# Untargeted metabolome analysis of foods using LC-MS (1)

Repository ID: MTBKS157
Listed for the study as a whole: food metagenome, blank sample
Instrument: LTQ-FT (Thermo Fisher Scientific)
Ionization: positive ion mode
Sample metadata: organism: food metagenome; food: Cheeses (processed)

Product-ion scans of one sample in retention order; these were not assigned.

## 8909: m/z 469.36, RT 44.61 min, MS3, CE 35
139.996|2
156.946|7
190.233|2
217.169|5
243.356|2
245.292|5
259.254|24
276.340|8
277.186|3
287.085|17
304.277|55
305.235|12
313.243|11
322.324|35
392.208|2
409.198|6
410.391|6
416.308|3
433.393|11
451.760|26
452.394|100
453.359|10

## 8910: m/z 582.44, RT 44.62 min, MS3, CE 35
192.195|10
211.143|7
252.224|4
253.239|100
270.161|90
313.229|14
372.529|7
373.411|5
375.456|4
383.271|15
389.629|5
400.284|24
417.288|46
418.270|7
435.269|65
452.293|39
453.384|4
520.592|5
547.381|54
548.453|11
564.122|5
565.480|18

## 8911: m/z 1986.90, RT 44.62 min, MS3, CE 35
1796.255|13
1849.917|11
1875.736|8
1883.434|43
1889.138|20
1898.042|8
1910.867|28
1916.332|40
1929.176|31
1931.144|55
1934.371|59
1936.097|21
1941.205|100
1954.874|54
1958.956|17
1959.565|9
1964.919|19
1971.680|8
1973.022|14
1981.857|10
1982.897|60
1984.673|19

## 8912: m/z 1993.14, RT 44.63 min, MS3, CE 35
1814.951|10
1837.838|6
1868.647|11
1870.459|11
1877.550|16
1889.384|19
1891.182|7
1913.739|12
1924.242|7
1937.564|39
1939.876|8
1958.589|9
1959.995|42
1963.470|78
1966.947|6
1974.363|90
1977.717|26
1979.298|8
1982.373|100
1983.025|22
1984.556|7
1987.584|6

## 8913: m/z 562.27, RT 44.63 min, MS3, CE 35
217.167|2
245.151|2
247.036|2
262.151|5
315.951|3
318.264|3
349.277|4
364.123|1
392.190|10
415.179|7
420.363|13
435.412|2
443.375|2
463.304|22
465.387|2
475.334|4
489.219|3
491.350|30
493.307|5
517.343|14
534.420|100
544.355|22

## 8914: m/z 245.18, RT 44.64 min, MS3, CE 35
69.898|5
115.960|6
130.221|7
148.071|90
199.041|16
217.294|14
227.068|100
228.720|3

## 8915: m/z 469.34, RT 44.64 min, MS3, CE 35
157.070|8
217.153|1
245.162|8
259.195|16
276.226|11
277.301|3
287.165|27
288.237|2
304.208|46
305.284|14
313.165|5
321.727|4
322.341|44
323.233|2
409.621|3
410.284|4
423.470|1
433.403|12
434.409|2
451.630|18
452.358|100
453.478|9

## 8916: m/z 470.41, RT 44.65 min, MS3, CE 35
141.172|5
156.902|5
166.280|2
245.935|5
258.978|5
260.280|25
277.157|17
287.417|3
304.421|5
305.163|32
306.185|13
314.418|2
322.270|20
323.221|36
410.201|9
411.036|6
425.431|2
434.219|15
453.244|100
454.443|13

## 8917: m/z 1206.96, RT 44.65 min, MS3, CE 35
638.572|13
768.023|11
853.808|8
900.620|10
1026.634|9
1066.588|7
1076.068|6
1091.851|11
1093.305|10
1106.622|6
1110.312|7
1144.798|14
1150.146|15
1155.628|7
1176.777|13
1180.258|33
1184.041|48
1184.838|9
1188.961|100
1189.684|60
1192.803|15
1193.433|8

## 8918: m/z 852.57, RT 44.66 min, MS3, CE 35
391.173|9
409.613|10
426.376|6
427.670|8
444.120|5
519.330|5
537.431|31
558.625|7
575.713|9
576.673|14
585.252|5
594.525|13
602.493|11
603.657|8
610.384|10
620.475|100
638.411|86
753.351|7
755.475|10
808.411|22
834.577|29
835.657|18

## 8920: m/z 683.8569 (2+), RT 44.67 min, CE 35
219.180|5
247.004|15
318.090|15
333.280|5
476.909|3
480.259|8
525.566|23
561.001|80
562.339|7
579.427|3
788.600|3
805.480|19
806.505|4
887.440|12
902.506|3
952.606|2
1034.464|14
1049.561|100
1050.521|23
1091.537|3
1120.647|57
1121.617|14

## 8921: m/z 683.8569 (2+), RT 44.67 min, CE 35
219.150|8
246.931|15
318.126|16
333.326|5
477.143|3
480.343|8
525.524|26
561.076|88
562.218|13
658.393|4
788.625|3
805.448|14
806.464|6
887.495|12
888.424|5
1034.533|11
1035.487|6
1049.563|100
1050.617|39
1051.619|3
1120.630|54
1121.625|23

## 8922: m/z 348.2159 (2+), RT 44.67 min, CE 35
119.993|1
166.001|3
199.089|15
227.004|20
228.105|1
261.146|1
313.208|2
325.421|8
339.417|2
383.465|3
435.452|3
469.365|100
470.442|16
530.432|15
531.513|3
548.398|2
582.469|30
583.547|6

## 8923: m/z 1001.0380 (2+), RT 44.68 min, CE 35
326.237|15
453.273|3
778.428|9
779.473|3
797.599|4
824.542|3
829.821|11
830.509|4
838.730|45
887.214|11
984.355|4
1223.646|22
1224.675|11
1448.713|3
1658.794|6
1659.861|3
1675.888|100
1676.949|64
1933.931|5
1946.538|5
1967.832|7
1970.405|3

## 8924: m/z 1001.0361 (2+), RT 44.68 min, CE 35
326.203|10
453.234|3
772.790|2
778.552|8
797.390|3
824.530|3
829.891|10
838.548|30
878.416|3
887.060|7
984.428|2
1223.751|20
1268.705|3
1562.846|3
1658.905|5
1675.840|100
1676.930|6
1924.658|2
1958.765|3
1959.755|2
1986.952|3
1990.189|5

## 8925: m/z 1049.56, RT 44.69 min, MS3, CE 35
425.321|7
443.489|4
445.280|4
471.280|8
472.600|4
473.291|11
480.314|5
542.197|9
570.405|10
579.333|16
658.342|42
689.481|3
699.406|4
717.393|36
756.694|9
774.355|25
787.441|5
805.553|95
902.557|100
920.308|4
952.569|6
1031.606|13

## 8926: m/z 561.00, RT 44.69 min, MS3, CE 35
244.955|1
247.048|1
276.258|3
298.176|3
316.319|9
333.329|2
374.314|2
403.391|14
413.150|3
425.294|2
435.414|2
444.522|1
476.886|100
480.565|6
483.591|1
487.381|2
525.576|21
530.070|2
537.993|3
542.273|6
543.552|2
552.347|6

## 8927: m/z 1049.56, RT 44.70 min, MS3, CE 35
326.094|5
455.109|5
473.634|6
480.453|12
530.526|3
542.462|7
570.387|22
579.389|34
658.157|23
658.787|6
689.670|3
699.357|7
717.391|53
756.412|4
774.363|15
775.098|3
805.586|100
902.571|94
920.653|4
952.505|9
1013.617|3
1031.677|20

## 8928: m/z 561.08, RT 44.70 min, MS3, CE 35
212.831|3
227.238|3
245.156|2
316.253|22
330.920|3
332.990|11
333.612|3
373.637|3
453.391|3
463.481|1
477.006|100
478.039|6
480.327|6
487.123|4
496.928|11
515.298|3
525.390|12
526.065|14
537.761|3
538.383|8
544.252|2
551.962|2

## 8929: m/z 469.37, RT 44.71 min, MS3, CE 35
156.989|6
217.142|2
244.143|2
245.188|6
259.241|16
260.243|3
276.252|11
277.217|3
287.145|21
304.189|54
305.275|14
313.201|5
322.242|36
323.230|4
393.334|3
407.483|2
410.391|4
433.232|20
434.414|4
451.825|43
452.427|100
453.269|9

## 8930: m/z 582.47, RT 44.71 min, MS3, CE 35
211.120|17
253.160|86
270.221|100
313.276|14
355.304|16
383.307|6
389.254|9
400.417|55
417.158|31
417.815|26
434.420|6
435.448|52
452.348|30
462.318|6
488.247|5
489.560|5
523.546|5
547.513|49
548.602|7
564.587|6
565.499|31
566.372|5

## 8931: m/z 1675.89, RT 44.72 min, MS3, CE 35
788.403|4
1067.529|4
1268.760|9
1285.776|5
1336.823|5
1403.498|5
1431.757|11
1450.660|5
1513.019|6
1544.864|4
1561.565|4
1562.826|7
1614.613|10
1629.963|12
1630.824|12
1631.779|6
1640.728|16
1641.875|10
1645.879|5
1647.744|42
1657.838|27
1658.890|100

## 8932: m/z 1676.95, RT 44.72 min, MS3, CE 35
816.573|4
1043.436|6
1060.780|8
1155.579|5
1176.067|5
1268.797|6
1362.907|4
1399.892|5
1431.954|6
1476.759|5
1562.556|5
1630.502|15
1631.768|9
1632.715|4
1640.855|6
1641.909|18
1647.176|14
1647.947|22
1648.966|22
1657.827|39
1658.860|100
1659.927|38

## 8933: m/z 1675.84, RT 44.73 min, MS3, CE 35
616.454|6
746.593|5
1155.390|5
1223.593|4
1224.686|6
1415.714|4
1431.821|10
1450.619|5
1475.879|4
1544.849|5
1546.553|4
1562.398|5
1563.029|6
1613.763|6
1629.749|6
1630.880|11
1631.984|4
1640.804|12
1641.968|8
1647.770|38
1657.850|43
1658.814|100

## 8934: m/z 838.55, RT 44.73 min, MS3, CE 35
453.239|28
599.423|12
604.002|14
635.006|28
691.932|19
702.449|22
707.733|34
708.550|80
716.297|27
734.411|13
738.420|21
748.332|16
757.040|33
764.978|15
781.220|11
781.883|32
798.500|23
807.526|19
815.797|100
816.624|15
821.250|34
824.501|75

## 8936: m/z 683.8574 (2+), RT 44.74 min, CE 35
219.064|7
247.050|14
318.146|16
333.303|5
480.336|6
525.436|24
560.982|94
562.401|6
579.536|4
610.424|4
788.506|5
805.510|15
806.350|3
887.446|10
952.460|3
1034.545|13
1035.597|4
1049.529|100
1050.629|22
1120.605|60
1121.647|7
1219.674|3

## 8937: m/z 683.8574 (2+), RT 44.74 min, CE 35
219.040|4
247.026|12
318.099|14
333.257|5
480.267|10
525.573|27
561.081|100
562.282|12
579.321|4
658.373|3
788.505|5
805.490|13
806.457|5
887.382|13
888.453|4
974.183|3
1034.540|10
1035.613|7
1049.543|94
1050.601|40
1120.606|44
1121.660|28

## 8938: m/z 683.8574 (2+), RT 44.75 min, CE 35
219.021|6
246.965|16
318.104|18
319.277|5
333.296|5
480.311|13
525.630|23
561.134|100
562.005|26
563.115|6
805.513|13
806.602|5
887.483|14
888.498|8
1034.363|9
1035.530|7
1049.528|75
1050.565|62
1051.546|15
1120.632|38
1121.682|41
1122.722|11

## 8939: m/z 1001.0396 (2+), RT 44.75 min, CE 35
326.231|17
778.451|10
782.262|5
797.715|6
824.506|4
830.031|18
838.741|51
878.417|5
886.956|6
887.661|8
983.767|3
1223.667|24
1224.779|11
1658.810|7
1659.917|5
1675.257|6
1675.858|100
1676.912|67
1944.921|6
1982.907|5
1989.129|3
1994.735|3

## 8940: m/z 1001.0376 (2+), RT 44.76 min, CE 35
326.283|12
772.480|2
778.505|8
782.092|2
824.514|3
829.809|10
838.499|26
878.433|4
887.021|7
983.477|2
1223.665|20
1268.671|2
1562.743|3
1658.788|5
1675.855|100
1676.941|4
1935.708|2
1948.193|2
1952.491|3
1962.252|7
1981.898|2
1995.189|3
